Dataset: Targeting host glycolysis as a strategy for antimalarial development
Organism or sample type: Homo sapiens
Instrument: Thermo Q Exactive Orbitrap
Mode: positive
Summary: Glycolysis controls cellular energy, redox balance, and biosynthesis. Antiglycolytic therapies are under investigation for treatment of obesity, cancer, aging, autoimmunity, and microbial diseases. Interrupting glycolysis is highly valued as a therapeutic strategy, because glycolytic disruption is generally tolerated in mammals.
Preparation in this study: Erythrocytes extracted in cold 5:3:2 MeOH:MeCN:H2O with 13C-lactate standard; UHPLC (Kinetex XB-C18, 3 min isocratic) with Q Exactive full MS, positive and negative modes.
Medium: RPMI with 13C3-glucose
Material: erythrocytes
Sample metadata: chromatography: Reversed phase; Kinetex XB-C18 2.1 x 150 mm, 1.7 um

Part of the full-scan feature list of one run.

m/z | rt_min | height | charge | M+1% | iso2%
200.973 | 1.03 | 1.2e6 | 1 | 22 | 27
71.530 | 1.03 | 1.2e6 | - | - | -
156.014 | 1.03 | 1.2e6 | - | - | -
169.046 | 1.03 | 1.1e6 | 1 | 10 | 13
70.014 | 1.03 | 1.1e6 | - | - | -
143.997 | 1.03 | 1.0e6 | - | - | -
188.023 | 1.03 | 1.0e6 | 1 | 11 | 14
83.015 | 1.03 | 8.2e5 | - | - | -
145.035 | 1.03 | 7.9e5 | - | - | -
74.531 | 1.03 | 7.5e5 | - | - | -
142.035 | 1.03 | 7.5e5 | - | - | -
74.033 | 1.03 | 7.4e5 | - | - | -
84.960 | 1.03 | 6.8e5 | - | - | -
68.983 | 1.03 | 5.8e5 | - | - | -
80.035 | 1.03 | 5.7e5 | - | - | -
77.009 | 1.03 | 5.6e5 | - | - | -
85.089 | 1.03 | 5.2e5 | - | - | -
158.165 | 1.03 | 4.9e5 | - | - | -
216.951 | 1.03 | 4.7e5 | - | - | -
163.045 | 1.03 | 4.6e5 | - | - | -
252.163 | 1.03 | 4.5e5 | - | - | -
102.971 | 1.03 | 4.4e5 | - | - | -
93.603 | 1.03 | 4.3e5 | - | - | -
164.067 | 1.03 | 4.1e5 | - | - | -
71.532 | 1.03 | 4.0e5 | - | - | -
174.025 | 1.03 | 3.8e5 | - | - | -
160.046 | 1.03 | 3.7e5 | - | - | -
84.038 | 1.03 | 3.6e5 | - | - | -
192.062 | 1.03 | 3.5e5 | - | - | -
168.445 | 1.03 | 3.5e5 | - | - | -
165.051 | 1.03 | 3.3e5 | - | - | -
239.967 | 1.03 | 3.2e5 | - | - | -
170.066 | 1.03 | 3.1e5 | - | - | -
161.030 | 1.03 | 3.0e5 | - | - | -
149.030 | 1.03 | 2.8e5 | - | - | -
159.014 | 1.03 | 2.8e5 | - | - | -
177.024 | 1.03 | 2.7e5 | - | - | -
186.061 | 1.03 | 2.7e5 | - | - | -
182.962 | 1.03 | 2.6e5 | - | - | -
172.046 | 1.03 | 2.6e5 | - | - | -
157.170 | 1.03 | 2.5e5 | - | - | -
285.155 | 1.03 | 2.5e5 | - | - | -
102.116 | 1.03 | 2.5e5 | - | - | -
214.005 | 1.03 | 2.5e5 | - | - | -
82.538 | 1.04 | 4.0e7 | 1 | 1 | -
146.165 | 1.04 | 9.9e6 | 1 | 8 | -
203.223 | 1.04 | 9.2e6 | 1 | 10 | -
129.139 | 1.04 | 3.5e6 | 1 | 8 | -
112.113 | 1.04 | 1.7e6 | 1 | 9 | -
215.223 | 1.04 | 1.3e6 | - | - | -
132.998 | 1.04 | 1.3e6 | 1 | 14 | 13
72.082 | 1.04 | 5.6e5 | - | - | -
286.958 | 1.04 | 4.5e5 | - | - | -
70.066 | 1.04 | 4.1e5 | - | - | -
114.988 | 1.04 | 2.8e5 | - | - | -
268.948 | 1.04 | 2.6e5 | - | - | -
147.113 | 1.05 | 3.4e6 | 1 | 6 | -
133.097 | 1.05 | 3.3e6 | 1 | 6 | -
116.071 | 1.05 | 2.7e6 | 1 | 5 | -
130.086 | 1.05 | 1.8e6 | 1 | 7 | -
157.084 | 1.05 | 1.2e6 | - | - | -
271.188 | 1.05 | 9.2e5 | - | - | -
201.072 | 1.05 | 3.7e5 | - | - | -
156.077 | 1.06 | 1.8e6 | 1 | 8 | -
268.960 | 1.06 | 4.1e5 | - | - | -
318.937 | 1.06 | 4.1e5 | - | - | -
110.072 | 1.06 | 3.4e5 | - | - | -
122.925 | 1.07 | 1.2e7 | - | - | -
204.957 | 1.07 | 6.3e5 | - | - | -
122.058 | 1.07 | 5.8e5 | - | - | -
334.911 | 1.07 | 4.1e5 | - | - | -
171.099 | 1.07 | 3.0e5 | - | - | -
320.866 | 1.08 | 1.8e6 | 1 | 14 | 35
304.892 | 1.08 | 1.8e6 | 1 | 13 | 29
288.918 | 1.08 | 1.5e6 | 1 | 14 | 20
239.162 | 1.08 | 1.1e6 | 1 | 14 | -
236.905 | 1.08 | 9.2e5 | 1 | 12 | 28
440.867 | 1.08 | 8.5e5 | 1 | 18 | 27
372.880 | 1.08 | 7.9e5 | - | - | -
272.944 | 1.08 | 7.2e5 | - | - | -
356.906 | 1.08 | 5.9e5 | - | - | -
424.893 | 1.08 | 5.2e5 | - | - | -
508.855 | 1.08 | 4.0e5 | - | - | -
177.061 | 1.08 | 4.0e5 | - | - | -
245.078 | 1.08 | 3.2e5 | - | - | -
220.930 | 1.08 | 3.0e5 | - | - | -
576.842 | 1.08 | 2.9e5 | - | - | -
456.841 | 1.09 | 8.8e5 | 1 | 17 | 33
388.854 | 1.09 | 6.9e5 | - | - | -
472.815 | 1.09 | 5.5e5 | - | - | -
524.829 | 1.09 | 4.8e5 | - | - | -
540.803 | 1.09 | 4.3e5 | - | - | -
608.790 | 1.09 | 4.0e5 | - | - | -
99.532 | 1.09 | 4.0e5 | - | - | -
592.816 | 1.09 | 3.5e5 | - | - | -
676.777 | 1.09 | 3.3e5 | - | - | -
660.803 | 1.09 | 3.3e5 | - | - | -
692.751 | 1.09 | 2.6e5 | - | - | -
744.765 | 1.09 | 2.5e5 | - | - | -
90.977 | 1.11 | 2.6e6 | - | - | -
173.058 | 1.11 | 7.5e5 | - | - | -
226.951 | 1.12 | 1.5e6 | - | - | -
378.900 | 1.12 | 8.3e5 | - | - | -
158.964 | 1.12 | 7.6e5 | - | - | -
530.849 | 1.12 | 7.2e5 | - | - | -
193.035 | 1.12 | 6.8e5 | - | - | -
446.887 | 1.12 | 5.0e5 | - | - | -
598.836 | 1.12 | 3.5e5 | - | - | -
750.785 | 1.12 | 3.3e5 | - | - | -
274.873 | 1.13 | 3.2e7 | 1 | 4 | 21
258.899 | 1.13 | 1.9e7 | 1 | 3 | 14
242.925 | 1.13 | 8.0e6 | 1 | 3 | 7
426.822 | 1.13 | 6.1e6 | 1 | 7 | 31
494.809 | 1.13 | 6.0e6 | 1 | 7 | 29
410.848 | 1.13 | 5.5e6 | 1 | 7 | 22
510.783 | 1.13 | 5.1e6 | 1 | 7 | 38
342.860 | 1.13 | 4.6e6 | 1 | 5 | 21
478.835 | 1.13 | 4.1e6 | 1 | 7 | 20
358.834 | 1.13 | 3.9e6 | 1 | 5 | 29
189.160 | 1.13 | 3.7e6 | 1 | 10 | -
442.796 | 1.13 | 3.5e6 | 1 | 5 | 35
562.797 | 1.13 | 2.9e6 | - | - | -
578.771 | 1.13 | 2.9e6 | 1 | 8 | 37
394.874 | 1.13 | 2.8e6 | - | - | -
526.757 | 1.13 | 2.4e6 | - | - | -
326.887 | 1.13 | 2.3e6 | 1 | 4 | 15
646.758 | 1.13 | 2.2e6 | 1 | 12 | 37
174.938 | 1.13 | 2.0e6 | - | - | -
662.732 | 1.13 | 1.9e6 | 1 | 11 | 45
462.861 | 1.13 | 1.8e6 | - | - | -
594.744 | 1.13 | 1.7e6 | 1 | 9 | 45
546.823 | 1.13 | 1.7e6 | - | - | -
630.784 | 1.13 | 1.7e6 | 1 | 10 | 31
714.745 | 1.13 | 1.7e6 | 1 | 13 | 37
730.719 | 1.13 | 1.6e6 | - | - | -
798.706 | 1.13 | 1.2e6 | - | - | -
287.162 | 1.13 | 1.2e6 | 1 | 17 | 7
746.693 | 1.13 | 1.2e6 | - | - | -
782.733 | 1.13 | 1.0e6 | - | - | -
814.680 | 1.13 | 1.0e6 | 1 | 25 | 58
528.755 | 1.13 | 1.0e6 | - | - | -
678.706 | 1.13 | 9.9e5 | - | - | -
698.771 | 1.13 | 9.4e5 | 1 | 14 | 33
614.810 | 1.13 | 9.4e5 | - | - | -
564.795 | 1.13 | 7.9e5 | - | - | -
866.694 | 1.13 | 7.3e5 | - | - | -
732.717 | 1.13 | 7.2e5 | - | - | -
209.009 | 1.13 | 7.1e5 | - | - | -
882.668 | 1.13 | 6.8e5 | - | - | -
748.691 | 1.13 | 6.3e5 | - | - | -
766.758 | 1.13 | 6.3e5 | - | - | -
610.718 | 1.13 | 6.2e5 | - | - | -
830.654 | 1.13 | 6.2e5 | - | - | -
310.913 | 1.13 | 6.1e5 | - | - | -
542.731 | 1.13 | 6.1e5 | - | - | -
800.705 | 1.13 | 5.8e5 | - | - | -
850.720 | 1.13 | 5.4e5 | - | - | -
682.797 | 1.13 | 5.1e5 | - | - | -
762.667 | 1.13 | 5.0e5 | - | - | -
680.704 | 1.13 | 5.0e5 | - | - | -
396.872 | 1.13 | 4.2e5 | - | - | -
233.078 | 1.13 | 3.9e5 | - | - | -
784.731 | 1.13 | 3.8e5 | - | - | -
612.716 | 1.13 | 3.8e5 | - | - | -
832.652 | 1.13 | 3.8e5 | - | - | -
548.821 | 1.13 | 3.7e5 | - | - | -
223.025 | 1.13 | 3.7e5 | - | - | -
884.666 | 1.13 | 3.2e5 | - | - | -
868.693 | 1.13 | 3.1e5 | - | - | -
834.746 | 1.13 | 3.1e5 | - | - | -
344.984 | 1.13 | 2.9e5 | - | - | -
514.780 | 1.13 | 2.9e5 | - | - | -
764.665 | 1.13 | 2.9e5 | - | - | -
544.729 | 1.13 | 2.8e5 | - | - | -
464.859 | 1.13 | 2.8e5 | - | - | -
694.679 | 1.13 | 2.8e5 | - | - | -
852.718 | 1.13 | 2.5e5 | - | - | -
122.925 | 1.14 | 6.3e7 | 1 | 1 | 15
290.847 | 1.14 | 1.7e7 | 1 | 3 | 28
206.886 | 1.14 | 1.3e7 | 1 | 2 | 22
190.912 | 1.14 | 1.0e7 | 1 | 2 | 15
106.951 | 1.14 | 3.3e6 | - | - | -
236.080 | 1.14 | 2.5e6 | - | - | -
84.912 | 1.14 | 1.4e6 | - | - | -
458.770 | 1.14 | 8.8e5 | - | - | -
235.057 | 1.14 | 7.4e5 | - | - | -
86.909 | 1.14 | 5.8e5 | - | - | -
374.808 | 1.14 | 5.6e5 | - | - | -
278.869 | 1.14 | 5.4e5 | - | - | -
294.843 | 1.14 | 5.2e5 | - | - | -
460.767 | 1.14 | 4.0e5 | - | - | -
216.015 | 1.14 | 3.9e5 | - | - | -
231.988 | 1.14 | 3.2e5 | - | - | -
166.951 | 1.14 | 3.1e5 | - | - | -
227.115 | 1.14 | 3.0e5 | - | - | -
383.005 | 1.15 | 1.1e7 | - | - | -
398.979 | 1.15 | 1.0e7 | - | - | -
450.992 | 1.15 | 5.8e6 | - | - | -
466.966 | 1.15 | 5.7e6 | - | - | -
317.115 | 1.15 | 5.2e6 | 1 | 16 | 7
367.031 | 1.15 | 5.0e6 | - | - | -
400.976 | 1.15 | 2.6e6 | - | - | -
435.018 | 1.15 | 2.2e6 | - | - | -
518.980 | 1.15 | 1.9e6 | - | - | -
686.902 | 1.15 | 1.9e6 | - | - | -
301.141 | 1.15 | 1.7e6 | 1 | 19 | -
357.249 | 1.15 | 1.7e6 | 1 | 19 | -
351.057 | 1.15 | 1.2e6 | - | - | -
213.075 | 1.15 | 1.2e6 | - | - | -
255.136 | 1.15 | 9.0e5 | - | - | -
197.101 | 1.15 | 4.6e5 | - | - | -
253.120 | 1.15 | 3.1e5 | - | - | -
249.052 | 1.15 | 2.8e5 | - | - | -
220.106 | 1.15 | 2.7e5 | - | - | -
277.061 | 1.16 | 4.0e8 | 1 | 8 | 9
261.088 | 1.16 | 1.4e8 | 1 | 8 | 4
315.017 | 1.16 | 6.4e7 | 1 | 8 | 17
299.044 | 1.16 | 4.7e7 | 1 | 8 | 9
104.107 | 1.16 | 2.2e7 | 1 | 5 | -
283.070 | 1.16 | 7.6e6 | 1 | 8 | 5
575.098 | 1.16 | 6.3e6 | - | - | -
591.072 | 1.16 | 6.3e6 | - | - | -
537.142 | 1.16 | 3.9e6 | - | - | -
553.116 | 1.16 | 3.0e6 | - | - | -
179.128 | 1.16 | 2.9e6 | 2 | 21 | -
222.988 | 1.16 | 2.9e6 | - | - | -
559.124 | 1.16 | 2.8e6 | - | - | -
207.014 | 1.16 | 2.1e6 | - | - | -
521.169 | 1.16 | 1.5e6 | - | - | -
577.096 | 1.16 | 1.4e6 | - | - | -
281.055 | 1.16 | 1.3e6 | - | - | -
69.265 | 1.16 | 7.8e5 | - | - | -
265.112 | 1.16 | 7.3e5 | - | - | -
208.972 | 1.16 | 6.5e5 | - | - | -
198.124 | 1.16 | 5.4e5 | - | - | -
192.999 | 1.16 | 4.2e5 | - | - | -
224.987 | 1.16 | 3.5e5 | - | - | -
239.106 | 1.17 | 6.2e8 | 1 | 9 | 4
477.204 | 1.17 | 1.0e8 | 1 | 20 | 8
162.112 | 1.17 | 3.1e7 | 1 | 8 | -
79.022 | 1.17 | 3.0e7 | - | - | -
515.160 | 1.17 | 1.9e7 | 1 | 19 | 13
499.186 | 1.17 | 1.4e7 | 1 | 18 | -
175.119 | 1.17 | 1.0e7 | 1 | 7 | -
185.032 | 1.17 | 7.5e6 | - | - | -
715.303 | 1.17 | 6.6e6 | - | - | -
737.285 | 1.17 | 6.1e6 | - | - | -
296.066 | 1.17 | 4.8e6 | - | - | -
240.104 | 1.17 | 3.8e6 | - | - | -
258.110 | 1.17 | 3.2e6 | - | - | -
280.092 | 1.17 | 2.5e6 | - | - | -
76.040 | 1.17 | 2.0e6 | - | - | -
185.128 | 1.17 | 1.6e6 | - | - | -
775.241 | 1.17 | 1.5e6 | - | - | -
200.068 | 1.17 | 1.4e6 | - | - | -
371.196 | 1.17 | 1.0e6 | - | - | -
171.017 | 1.17 | 6.9e5 | - | - | -
155.043 | 1.17 | 6.7e5 | - | - | -
483.069 | 1.17 | 6.2e5 | - | - | -
191.040 | 1.17 | 6.0e5 | - | - | -
157.133 | 1.17 | 3.3e5 | - | - | -
369.249 | 1.17 | 3.0e5 | - | - | -
137.070 | 1.17 | 2.6e5 | - | - | -
206.063 | 1.18 | 7.6e7 | 1 | 3 | -
203.052 | 1.18 | 6.8e7 | 1 | 6 | -
147.076 | 1.18 | 6.1e7 | 1 | 6 | -
156.042 | 1.18 | 5.9e7 | 1 | 6 | -
222.036 | 1.18 | 4.4e7 | - | - | -
130.050 | 1.18 | 4.0e7 | 1 | 5 | -
219.026 | 1.18 | 4.0e7 | 1 | 6 | 7
140.068 | 1.18 | 2.9e7 | - | - | -
90.056 | 1.18 | 1.2e7 | - | - | -
120.066 | 1.18 | 8.9e6 | - | - | -
74.061 | 1.18 | 7.6e6 | - | - | -
169.058 | 1.18 | 5.4e6 | - | - | -
84.045 | 1.18 | 5.3e6 | - | - | -
133.061 | 1.18 | 5.2e6 | - | - | -
114.067 | 1.18 | 4.8e6 | - | - | -
176.103 | 1.18 | 4.7e6 | - | - | -
106.050 | 1.18 | 4.1e6 | - | - | -
159.076 | 1.18 | 3.8e6 | - | - | -
224.035 | 1.18 | 3.3e6 | - | - | -
160.097 | 1.18 | 2.5e6 | - | - | -
102.055 | 1.18 | 2.4e6 | - | - | -
149.023 | 1.18 | 2.3e6 | - | - | -
230.114 | 1.18 | 2.3e6 | - | - | -
242.642 | 1.18 | 2.1e6 | - | - | -
214.059 | 1.18 | 1.6e6 | - | - | -
83.061 | 1.18 | 1.4e6 | - | - | -
184.073 | 1.18 | 9.2e5 | - | - | -
151.048 | 1.18 | 9.0e5 | - | - | -
279.159 | 1.18 | 8.9e5 | - | - | -
86.061 | 1.18 | 8.4e5 | - | - | -
163.978 | 1.18 | 7.0e5 | - | - | -
87.056 | 1.18 | 6.0e5 | - | - | -
85.077 | 1.18 | 3.8e5 | - | - | -
132.077 | 1.19 | 4.7e8 | 1 | 4 | -
118.087 | 1.19 | 2.0e8 | 1 | 6 | -
129.066 | 1.19 | 1.7e7 | - | - | -
146.118 | 1.19 | 1.7e7 | - | - | -
170.033 | 1.19 | 8.4e6 | - | - | -
133.074 | 1.19 | 5.2e6 | - | - | -
154.059 | 1.19 | 2.7e6 | - | - | -
244.079 | 1.19 | 2.0e6 | - | - | -
136.048 | 1.19 | 1.8e6 | - | - | -
104.071 | 1.19 | 1.6e6 | - | - | -
152.022 | 1.19 | 6.7e5 | - | - | -
191.103 | 1.19 | 6.2e5 | - | - | -
128.071 | 1.19 | 2.9e5 | - | - | -
101.004 | 1.20 | 1.5e8 | 1 | 2 | 6
116.071 | 1.20 | 6.1e7 | 1 | 6 | -
204.123 | 1.20 | 2.8e7 | 1 | 11 | -
160.133 | 1.20 | 1.1e7 | 1 | 11 | -
192.159 | 1.20 | 5.1e6 | - | - | -
70.066 | 1.20 | 4.5e6 | - | - | -
260.053 | 1.20 | 2.3e6 | - | - | -
370.175 | 1.20 | 1.7e6 | - | - | -
214.141 | 1.20 | 1.0e6 | - | - | -
188.128 | 1.20 | 9.3e5 | - | - | -
172.133 | 1.20 | 5.4e5 | - | - | -
132.102 | 1.21 | 2.2e8 | 1 | 7 | -
81.018 | 1.21 | 1.4e8 | - | - | -
86.097 | 1.21 | 6.5e7 | 1 | 5 | -
123.056 | 1.21 | 4.2e7 | 1 | 4 | -
182.081 | 1.21 | 2.6e7 | 1 | 9 | 4
116.977 | 1.21 | 2.6e7 | 1 | 2 | 8
366.179 | 1.21 | 1.6e7 | 3 | 35 | -
241.155 | 1.21 | 1.4e7 | - | - | -
230.096 | 1.21 | 1.3e7 | 1 | 8 | -
179.017 | 1.21 | 1.3e7 | 1 | 5 | 10
72.082 | 1.21 | 1.3e7 | - | - | -
144.102 | 1.21 | 1.3e7 | - | - | -
714.726 | 1.21 | 1.2e7 | - | - | -
366.011 | 1.21 | 1.1e7 | 3 | 104 | -
136.076 | 1.21 | 1.1e7 | 1 | 8 | -
714.559 | 1.21 | 1.0e7 | 3 | 74 | -
857.470 | 1.21 | 9.8e6 | - | - | -
857.369 | 1.21 | 9.4e6 | - | - | -
229.155 | 1.21 | 7.8e6 | 1 | 15 | -
857.269 | 1.21 | 7.8e6 | - | - | -
439.213 | 1.21 | 7.7e6 | - | - | -
218.139 | 1.21 | 6.8e6 | - | - | -
779.336 | 1.21 | 6.3e6 | - | - | -
165.055 | 1.21 | 6.0e6 | - | - | -
439.012 | 1.21 | 5.7e6 | - | - | -
182.058 | 1.21 | 5.1e6 | - | - | -
210.116 | 1.21 | 5.0e6 | - | - | -
375.224 | 1.21 | 4.4e6 | - | - | -
133.032 | 1.21 | 4.2e6 | - | - | -
857.169 | 1.21 | 3.7e6 | 2 | 149 | -
659.824 | 1.21 | 3.5e6 | - | - | -
249.243 | 1.21 | 3.3e6 | 2 | 25 | -
779.974 | 1.21 | 3.0e6 | - | - | -
715.060 | 1.21 | 2.9e6 | - | - | -
153.139 | 1.21 | 2.8e6 | - | - | -
134.027 | 1.21 | 2.6e6 | - | - | -
363.836 | 1.21 | 2.4e6 | 2 | 70 | -
249.494 | 1.21 | 2.3e6 | - | - | -
291.471 | 1.21 | 2.3e6 | - | - | -
262.128 | 1.21 | 2.1e6 | - | - | -
104.053 | 1.21 | 2.1e6 | - | - | -
659.747 | 1.21 | 2.1e6 | - | - | -
319.505 | 1.21 | 2.0e6 | - | - | -
186.112 | 1.21 | 1.9e6 | - | - | -
659.902 | 1.21 | 1.9e6 | - | - | -
186.106 | 1.21 | 1.9e6 | - | - | -
314.011 | 1.21 | 1.9e6 | - | - | -
659.979 | 1.21 | 1.9e6 | - | - | -
147.044 | 1.21 | 1.8e6 | - | - | -
314.155 | 1.21 | 1.7e6 | - | - | -
507.354 | 1.21 | 1.7e6 | - | - | -
780.066 | 1.21 | 1.7e6 | - | - | -
513.981 | 1.21 | 1.6e6 | 2 | 42 | -
468.195 | 1.21 | 1.6e6 | - | - | -
779.245 | 1.21 | 1.5e6 | - | - | -
246.091 | 1.21 | 1.4e6 | - | - | -
291.271 | 1.21 | 1.4e6 | - | - | -
514.232 | 1.21 | 1.3e6 | - | - | -
119.050 | 1.21 | 1.3e6 | - | - | -
372.094 | 1.21 | 1.2e6 | - | - | -
205.119 | 1.21 | 1.2e6 | - | - | -
368.590 | 1.21 | 1.2e6 | - | - | -
102.003 | 1.21 | 1.2e6 | - | - | -
371.843 | 1.21 | 1.2e6 | 2 | 60 | -
416.212 | 1.21 | 1.1e6 | - | - | -
151.062 | 1.21 | 1.1e6 | - | - | -
411.587 | 1.21 | 1.1e6 | - | - | -
731.349 | 1.21 | 9.9e5 | - | - | -
445.012 | 1.21 | 9.8e5 | - | - | -
379.181 | 1.21 | 9.4e5 | - | - | -
444.611 | 1.21 | 9.1e5 | - | - | -
174.149 | 1.21 | 8.3e5 | - | - | -
548.513 | 1.21 | 7.8e5 | 2 | 94 | -
367.836 | 1.21 | 6.7e5 | - | - | -
314.298 | 1.21 | 6.2e5 | - | - | -
175.108 | 1.21 | 5.4e5 | - | - | -
189.123 | 1.21 | 4.9e5 | - | - | -
485.114 | 1.21 | 4.4e5 | - | - | -
101.004 | 1.22 | 1.7e8 | 1 | 2 | 5
714.643 | 1.22 | 9.8e6 | - | - | -
